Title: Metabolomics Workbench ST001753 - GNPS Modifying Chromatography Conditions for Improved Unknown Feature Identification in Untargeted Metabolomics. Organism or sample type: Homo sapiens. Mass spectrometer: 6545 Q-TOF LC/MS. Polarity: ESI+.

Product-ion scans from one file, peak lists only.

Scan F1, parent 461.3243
85.1015:5 183.0981:8 209.1132:5 219.1342:9 235.1332:4 237.1456:14 239.1612:65 240.1612:5 245.1505:100 246.1548:3 265.1775:19 293.2095:22 443.3513:4 461.3234:96

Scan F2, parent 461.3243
41.0003:2 43.0538:2 69.0696:3 81.0702:2 95.0845:2 119.0857:2 123.1153:2 161.1289:3 167.0669:3 175.1520:2 183.0933:2 209.1146:14 211.1301:9 219.1339:11 220.1386:4 237.1445:16 238.1485:2 239.1600:31 245.1498:48 245.2188:2 246.1496:4 247.1654:13 259.1269:2 263.1608:2 265.1778:21 275.1983:7 291.1921:2 293.2073:24 294.2131:4 305.2201:2 309.2449:2 373.3278:1 417.3328:2 418.2322:2 443.3482:2 461.3230:100

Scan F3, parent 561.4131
529.3470:1 543.4001:12 544.4047:1 561.4113:100

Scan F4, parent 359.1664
79.0540:4 134.9885:11 137.0049:5 146.9891:9 149.0033:8 150.9833:5 161.0039:12 163.0189:5 165.0349:8 168.9933:6 175.0200:10 176.9977:4 179.0140:10 180.9925:14 183.0085:10 189.0337:9 191.0152:26 199.0177:7 201.0351:8 203.0514:6 205.0298:12 209.0247:9 215.0486:5 217.0288:4 217.0652:6 221.0267:5 223.0381:5 229.0659:4 230.0347:4 231.0466:5 309.1268:4 311.1425:8 341.1533:5 355.1336:6 357.1524:26 359.1659:100

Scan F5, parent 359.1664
126.9821:4 134.9873:11 137.0051:9 146.9883:9 147.9957:4 149.0044:10 150.9848:7 161.0033:6 163.0218:7 168.9942:6 175.0182:6 177.0342:4 179.0125:5 182.0011:5 183.0074:9 187.0181:5 189.0357:14 191.0149:20 201.0346:5 203.0527:5 205.0305:9 209.0244:8 213.0356:6 215.0158:4 217.0660:4 221.0263:5 231.0818:5 245.0927:4 248.0498:6 263.0728:5 309.1309:5 339.1372:5 341.1594:4 355.1304:6 357.1494:23 359.1651:100

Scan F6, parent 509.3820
83.0850:1 86.0963:1 88.0381:1 97.1008:1 104.1069:17 105.1099:5 184.0731:4 193.1199:1 228.1265:1 339.2492:15 340.2534:1 357.2787:1 373.2107:1 491.3710:1 509.3797:100

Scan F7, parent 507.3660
104.1069:68 125.0004:3 184.0737:7 227.1250:92 228.1277:4 337.2319:5 339.2484:5 507.3642:100

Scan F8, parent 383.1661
110.9909:18 120.9726:27 122.9876:17 126.9848:16 134.9885:15 139.0202:25 146.9877:39 161.0061:13 161.1297:17 161.9856:23 162.0087:13 163.0191:16 168.9943:28 179.0131:21 181.9962:14 184.0714:17 187.0176:31 188.0275:18 189.0324:38 193.0283:15 198.0115:15 208.0192:16 209.0254:21 215.0523:36 227.0665:13 229.0669:26 237.0336:21 239.0530:15 247.0410:16 272.0400:15 273.0850:16 274.0645:15 351.2098:29 379.1253:15 381.1495:25 383.1659:100

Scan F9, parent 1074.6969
104.1074:40 184.0720:5 506.3597:3 524.3712:46 525.3740:9 627.4719:2 701.2730:2 1047.7340:54 1048.7373:31 1049.7395:7 1074.6949:100

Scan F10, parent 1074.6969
104.1069:38 184.0731:6 524.3688:37 525.3712:11 627.4733:2 681.3820:2 701.2698:2 1047.7328:57 1048.7349:23 1049.7363:5 1074.6954:100

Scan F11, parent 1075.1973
104.1067:51 184.0715:7 506.3581:3 524.3674:35 525.3761:11 578.2902:2 627.4663:2 628.4753:2 681.3840:2 1047.7323:21 1048.7324:21 1049.7402:8 1075.1945:100

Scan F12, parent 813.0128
104.1071:75 105.1107:4 184.0731:8 506.3584:7 524.3704:100 525.3741:23 681.3848:8 813.0115:5
